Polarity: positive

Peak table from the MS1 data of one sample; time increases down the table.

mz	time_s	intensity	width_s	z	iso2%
770.842	1039	4.7e1	8	-	-
665.652	1039	4.0e1	8	-	-
615.545	1039	3.8e1	4	-	-
742.735	1039	2.2e1	4	-	-
614.552	1040	5.5e1	12	-	-
601.532	1040	4.4e1	6	-	-
599.512	1040	4.1e1	11	-	-
494.459	1040	3.7e1	3	-	-
721.546	1040	3.0e1	3	-	-
527.524	1040	3.0e1	3	-	-
102.090	1040	1.2e1	4	-	-
510.493	1040	5.8e1	8	-	-
684.628	1040	5.3e1	9	-	-
670.615	1040	4.9e1	7	-	-
549.505	1040	4.8e1	4	-	-
530.463	1040	3.2e1	6	-	-
559.486	1040	2.9e1	5	-	-
703.555	1040	2.1e1	4	-	-
515.533	1040	1.2e1	4	-	-
692.697	1041	5.7e1	4	-	-
399.321	1041	5.0e1	4	-	-
487.370	1041	4.4e1	4	-	-
486.494	1041	2.2e1	7	-	-
697.659	1041	1.7e1	6	-	-
574.531	1041	7.1e1	7	-	-
586.525	1041	6.0e1	12	-	-
157.082	1041	4.8e1	28	-	-
520.487	1041	4.7e1	3	-	-
625.637	1041	4.6e1	3	-	-
661.634	1041	4.5e1	8	-	-
687.648	1041	3.9e1	5	-	-
741.865	1041	2.8e1	4	-	-
717.693	1041	2.5e1	4	-	-
470.464	1041	2.3e1	9	-	-
1006.730	1041	2.1e1	7	-	-
581.578	1042	6.4e1	3	-	-
546.489	1042	6.0e1	7	-	-
656.612	1042	5.8e1	7	-	-
653.670	1042	3.5e1	4	-	-
519.452	1042	2.6e1	4	-	-
393.306	1042	2.0e1	4	-	-
711.613	1042	1.6e1	5	-	-
593.574	1042	7.0e1	15	-	-
560.509	1042	6.3e1	8	-	-
512.512	1042	5.8e1	10	1	-
508.484	1042	5.2e1	12	-	-
338.336	1042	3.8e1	4	-	-
129.986	1042	3.2e1	27	-	-
657.585	1042	2.9e1	5	-	-
551.523	1043	5.1e1	3	-	-
700.669	1043	4.8e1	4	-	-
547.495	1043	4.4e1	10	-	-
556.580	1043	3.0e1	7	-	-
511.497	1043	2.7e1	4	-	-
537.901	1043	2.2e1	5	-	-
758.757	1043	2.2e1	6	-	-
498.901	1043	7.0e1	12	-	-
595.593	1043	6.6e1	9	-	-
520.475	1043	6.3e1	14	-	-
591.566	1043	5.2e1	5	-	-
722.613	1043	3.6e1	6	-	-
526.410	1043	1.7e1	4	-	-
628.575	1044	6.2e1	27	-	-
566.894	1044	6.0e1	4	-	-
690.689	1044	5.7e1	7	-	-
651.644	1044	5.4e1	8	-	-
702.669	1044	5.0e1	13	-	-
649.644	1044	4.8e1	5	-	-
549.521	1044	4.5e1	7	-	-
541.547	1044	4.4e1	13	-	-
643.598	1044	3.9e1	9	-	-
675.653	1044	3.8e1	5	-	-
528.547	1044	3.1e1	3	-	-
519.471	1044	2.7e1	3	-	-
327.244	1044	1.3e1	5	-	-
294.936	1044	1.2e1	6	-	-
617.570	1044	4.8e1	4	-	-
721.566	1044	4.1e1	4	-	-
601.541	1044	4.0e1	3	-	-
625.625	1044	3.6e1	5	-	-
525.522	1044	3.6e1	5	-	-
492.446	1044	3.5e1	10	-	-
531.390	1044	3.3e1	5	-	-
679.695	1044	2.9e1	4	-	-
545.467	1044	2.8e1	5	-	-
741.855	1044	2.2e1	6	-	-
243.945	1044	1.9e1	5	-	-
960.565	1044	1.7e1	3	-	-
522.499	1045	6.8e1	13	-	-
661.639	1045	5.3e1	7	-	-
639.647	1045	4.7e1	5	-	-
496.479	1045	4.6e1	7	-	-
612.548	1045	4.6e1	8	-	-
482.464	1045	3.8e1	8	-	-
698.642	1045	3.8e1	6	-	-
585.502	1045	3.4e1	3	-	-
341.255	1045	2.8e1	5	-	-
974.800	1045	2.6e1	14	-	-
143.066	1045	1.7e1	7	-	-
600.544	1045	5.2e1	5	-	-
734.778	1045	4.6e1	3	-	-
716.685	1045	3.7e1	5	-	-
694.712	1045	3.4e1	4	1	-
480.449	1045	3.1e1	3	-	-
605.896	1045	2.6e1	4	-	-
870.775	1045	2.6e1	4	-	-
585.616	1045	2.5e1	4	-	-
326.874	1045	2.0e1	6	-	-
313.237	1045	1.9e1	5	-	-
598.810	1045	1.7e1	5	-	-
583.873	1045	1.6e1	4	-	-
115.086	1046	6.5e1	41	-	-
677.669	1046	3.9e1	5	-	-
555.561	1046	3.9e1	7	-	-
487.354	1046	3.3e1	5	-	-
493.443	1046	2.0e1	7	-	-
877.846	1046	2.0e1	6	-	-
649.636	1046	5.7e1	10	-	-
631.585	1046	5.2e1	10	-	-
546.500	1046	4.7e1	7	-	-
838.826	1046	4.5e1	6	-	-
673.635	1046	4.0e1	7	-	-
523.486	1046	3.8e1	8	-	-
906.807	1046	3.4e1	7	-	-
938.744	1046	2.6e1	7	-	-
537.909	1047	2.7e1	4	-	-
729.588	1047	2.3e1	6	-	-
530.838	1047	2.0e1	6	-	-
551.530	1047	6.3e1	4	-	-
770.834	1047	5.5e1	4	-	-
494.463	1047	4.1e1	15	-	-
504.449	1047	3.2e1	4	-	-
527.530	1047	3.0e1	4	-	-
701.664	1047	2.6e1	5	-	-
750.510	1047	2.0e1	7	-	-
510.502	1048	6.8e1	7	-	-
570.582	1048	6.0e1	9	-	-
512.506	1048	4.9e1	3	-	-
716.711	1048	3.7e1	5	-	-
584.609	1048	3.4e1	4	-	-
712.673	1048	2.9e1	9	-	-
833.451	1048	2.5e1	3	-	-
689.516	1048	2.1e1	4	-	-
746.748	1048	2.1e1	6	-	-
557.475	1048	2.0e1	4	-	-
1110.776	1048	1.6e1	6	-	-
1001.477	1048	6.7e1	3	-	-
721.577	1048	5.3e1	3	-	-
802.782	1048	4.0e1	5	-	-
693.690	1048	3.8e1	2	-	-
698.651	1048	3.4e1	4	-	-
765.445	1048	3.3e1	3	-	-
714.689	1048	3.2e1	4	-	-
413.273	1049	4.9e1	4	-	-
700.654	1049	4.6e1	3	-	-
933.480	1049	4.4e1	3	-	-
587.526	1049	3.9e1	11	-	-
693.415	1049	3.3e1	2	-	-
425.361	1049	2.6e1	7	-	-
355.285	1049	1.9e1	2	-	-
695.698	1049	1.6e1	4	-	-
542.449	1049	1.6e1	5	-	-
670.621	1049	6.0e1	3	-	-
651.645	1049	5.1e1	3	-	-
904.514	1049	4.5e1	3	-	-
615.543	1049	4.4e1	5	-	-
742.713	1049	3.0e1	11	-	-
687.439	1049	2.0e1	4	-	-
677.657	1050	5.0e1	4	-	-
659.620	1050	3.7e1	5	-	-
313.232	1050	2.5e1	4	-	-
692.695	1050	6.1e1	7	-	-
605.581	1050	5.1e1	6	-	-
573.503	1050	3.8e1	3	-	-
685.634	1050	3.0e1	5	-	-
609.612	1051	5.8e1	6	-	-
558.500	1051	5.2e1	6	-	-
555.553	1051	4.4e1	7	-	-
629.577	1051	4.0e1	10	-	-
537.898	1051	2.7e1	4	-	-
504.464	1051	2.6e1	5	-	-
519.470	1051	2.3e1	5	-	-
1110.749	1051	2.2e1	4	-	-
393.292	1051	1.7e1	3	-	-
670.608	1051	4.6e1	3	-	-
665.665	1051	4.3e1	5	-	-
712.662	1051	3.0e1	6	-	-
401.938	1051	2.9e1	6	-	-
644.612	1052	6.8e1	6	-	-
560.513	1052	6.7e1	9	-	-
510.498	1052	6.6e1	18	-	-
600.547	1052	6.2e1	5	-	-
591.554	1052	5.7e1	7	-	-
691.689	1052	3.6e1	4	-	-
687.646	1052	3.5e1	8	-	-
535.488	1052	3.3e1	8	-	-
447.900	1052	2.7e1	3	-	-
527.520	1052	2.7e1	4	-	-
634.881	1052	6.8e1	3	-	-
551.530	1052	6.0e1	16	-	-
595.596	1052	5.6e1	2	-	-
586.520	1052	5.2e1	6	-	-
591.565	1052	5.1e1	5	-	-
569.578	1052	4.4e1	7	-	-
708.509	1052	2.8e1	4	-	-
484.474	1052	2.5e1	3	-	-
483.475	1052	1.8e1	5	-	-
574.529	1053	7.0e1	3	-	-
607.597	1053	6.6e1	4	-	-
553.545	1053	5.5e1	13	-	-
572.510	1053	5.0e1	7	-	-
545.464	1053	3.2e1	6	-	-
129.990	1053	2.7e1	8	-	-
750.744	1053	2.2e1	4	-	-
107.967	1053	1.9e1	8	-	-
702.675	1053	5.1e1	17	-	-
506.461	1053	3.8e1	4	-	-
523.493	1053	3.6e1	4	-	-
544.480	1053	2.7e1	3	-	-
621.612	1054	5.9e1	6	-	-
637.627	1054	5.5e1	4	-	-
684.632	1054	4.1e1	7	-	-
718.709	1054	3.6e1	7	-	-
693.694	1054	3.3e1	6	-	-
614.561	1054	6.8e1	5	-	-
534.497	1054	6.7e1	18	1	-
406.326	1054	3.9e1	4	-	-
698.666	1054	3.2e1	5	-	-
487.363	1054	2.6e1	4	-	-
186.147	1054	1.8e1	10	-	-
531.366	1054	1.7e1	3	-	-
483.464	1054	1.4e1	4	-	-
575.519	1055	4.4e1	5	-	-
533.471	1055	2.4e1	3	-	-
685.430	1055	6.2e1	12	-	-
678.686	1055	5.8e1	6	-	-
511.502	1055	2.7e1	6	-	-
243.941	1055	2.1e1	3	-	-
556.575	1056	3.5e1	5	-	-
447.892	1056	3.0e1	5	-	-
102.127	1056	2.5e1	4	-	-
731.693	1056	1.9e1	4	-	-
672.641	1056	5.4e1	5	-	-
512.515	1056	4.5e1	9	-	-
802.786	1056	4.3e1	13	-	-
525.517	1056	3.5e1	4	-	-
401.929	1056	2.6e1	6	-	-
651.853	1056	2.6e1	5	-	-
1045.747	1056	1.8e1	3	-	-
454.428	1056	1.2e1	4	-	-
686.658	1057	4.7e1	4	-	-
492.446	1057	2.6e1	4	-	-
748.731	1057	1.9e1	4	-	-
469.925	1057	5.3e1	18	-	-
588.547	1057	5.0e1	4	-	-
712.662	1057	2.9e1	5	-	-
515.888	1057	2.3e1	6	-	-
486.503	1057	1.6e1	9	-	-
413.264	1058	4.5e1	4	-	-
553.543	1058	4.4e1	6	-	-
537.513	1058	4.1e1	5	-	-
1314.753	1058	3.8e1	3	-	-
530.476	1058	2.4e1	3	-	-
1210.691	1058	2.3e1	5	-	-
1217.783	1058	1.9e1	5	-	-
808.821	1058	1.6e1	4	-	-
1042.798	1058	7.0e1	5	-	-
642.595	1058	5.3e1	5	-	-
631.590	1058	5.0e1	16	-	-
656.596	1058	4.4e1	3	-	-
1149.759	1058	2.3e1	5	-	-
1059.776	1058	1.8e1	8	-	-
548.511	1059	6.8e1	7	-	-
1110.790	1059	6.2e1	6	-	-
802.770	1059	5.0e1	8	-	-
721.573	1059	4.6e1	4	-	-
665.667	1059	4.3e1	5	-	-
467.103	1059	3.4e1	4	-	-
615.558	1059	3.2e1	4	-	-
544.488	1059	2.9e1	5	-	-
855.814	1059	2.9e1	5	-	-
484.482	1059	2.8e1	5	-	-
635.874	1059	2.3e1	9	-	-
466.448	1059	1.6e1	6	-	-
635.625	1059	6.6e1	5	-	-
1178.773	1059	5.6e1	5	-	-
673.890	1059	4.5e1	4	-	-
870.771	1059	4.2e1	7	-	-
523.499	1059	2.8e1	3	-	-
746.736	1059	2.6e1	4	-	-
528.533	1059	2.5e1	6	-	-
685.622	1059	2.5e1	4	-	-
714.677	1060	4.9e1	10	-	-
741.884	1060	4.5e1	5	-	-
603.551	1060	4.2e1	4	-	-
605.889	1060	3.9e1	3	-	-
771.861	1060	2.7e1	6	-	-
521.486	1060	2.6e1	3	-	-
1210.721	1060	2.4e1	6	-	-
701.665	1060	2.1e1	6	-	-
490.430	1060	1.9e1	9	-	-
758.727	1060	1.5e1	5	-	-
670.614	1060	4.6e1	10	-	-
507.466	1060	3.0e1	11	-	-
991.786	1060	2.8e1	6	-	-
683.620	1060	2.3e1	5	-	-
637.635	1061	6.0e1	11	-	-
619.589	1061	5.8e1	12	-	-
508.481	1061	4.4e1	5	-	-
569.586	1061	3.6e1	8	-	-
877.838	1061	3.3e1	8	-	-
401.933	1061	3.2e1	6	-	-
597.477	1061	2.1e1	5	-	-
922.792	1061	1.9e1	4	-	-
505.453	1061	1.8e1	4	-	-
602.547	1061	6.9e1	4	-	-
570.580	1061	3.7e1	5	-	-
547.492	1061	3.7e1	12	-	-
583.598	1061	3.4e1	6	-	-
545.476	1061	2.7e1	4	-	-
686.427	1061	2.1e1	5	-	-
227.957	1061	2.1e1	4	-	-
676.674	1062	6.6e1	5	-	-
642.587	1062	4.9e1	6	-	-
716.697	1062	3.9e1	4	-	-
583.866	1062	2.3e1	5	-	-
1013.819	1062	2.2e1	7	-	-
1142.711	1062	1.9e1	6	-	-
143.068	1062	1.7e1	4	-	-
841.803	1062	1.6e1	6	-	-
743.719	1062	1.2e1	6	-	-
579.558	1062	5.3e1	4	-	-
520.483	1062	4.7e1	14	-	-
326.878	1062	1.6e1	6	-	-
591.557	1063	5.4e1	5	-	-
663.651	1063	5.1e1	7	-	-
677.658	1063	4.8e1	7	-	-
605.883	1063	3.7e1	7	-	-
639.649	1063	3.6e1	5	-	-
732.745	1063	2.9e1	5	-	-
480.438	1063	2.5e1	4	-	-
609.604	1063	6.9e1	11	-	-
692.677	1063	6.4e1	6	-	-
586.522	1063	4.9e1	8	-	-
546.494	1063	4.8e1	11	-	-
558.496	1063	4.2e1	10	-	-
653.642	1063	3.8e1	4	-	-
533.474	1063	2.7e1	5	-	-
707.697	1063	2.2e1	4	-	-
515.875	1063	2.0e1	4	-	-
493.435	1063	1.7e1	4	-	-
688.658	1064	6.4e1	5	-	-
470.465	1064	1.9e1	4	-	-
605.570	1064	6.5e1	5	-	-
633.599	1064	5.5e1	5	-	-
661.637	1064	4.6e1	2	-	-
587.526	1064	4.5e1	5	-	-
508.488	1064	4.3e1	4	-	-
556.575	1064	4.2e1	4	-	-
157.082	1064	3.9e1	7	-	-
413.269	1064	3.6e1	6	-	-
673.645	1064	3.6e1	7	-	-
1042.808	1064	3.2e1	4	-	-
492.445	1064	2.5e1	5	-	-
548.506	1065	6.9e1	4	-	-
652.660	1065	6.6e1	6	-	-
621.615	1065	6.6e1	10	-	-
631.587	1065	5.6e1	5	-	-
561.513	1065	4.2e1	5	-	-
696.643	1065	3.7e1	3	-	-
629.562	1065	3.6e1	4	-	-
763.506	1065	2.2e1	4	-	-
565.539	1065	6.8e1	7	-	-
563.527	1065	5.5e1	6	-	-
539.527	1065	5.3e1	10	-	-
670.624	1065	5.2e1	12	-	-
512.511	1065	4.9e1	4	-	-
549.512	1065	4.5e1	3	-	-
532.482	1065	4.4e1	7	-	-
587.518	1065	4.2e1	12	-	-
671.615	1065	3.0e1	10	-	-
694.488	1065	2.2e1	5	-	-
436.382	1065	1.7e1	3	-	-
577.541	1066	5.5e1	15	-	-
603.558	1066	5.4e1	7	-	-
589.538	1066	5.3e1	5	-	-
684.635	1066	5.2e1	8	-	-
496.485	1066	4.0e1	9	-	-
710.674	1066	2.6e1	4	-	-
478.429	1066	2.4e1	5	-	-
143.066	1066	1.6e1	4	-	-
579.551	1066	7.1e1	9	-	-
623.630	1066	5.5e1	5	-	-
657.596	1066	3.0e1	4	-	-
669.590	1066	2.5e1	3	-	-
665.509	1066	1.7e1	5	-	-
593.576	1067	6.3e1	6	-	-
600.540	1067	5.2e1	11	-	-
105.954	1067	4.7e1	5	-	-
505.441	1067	1.9e1	5	-	-
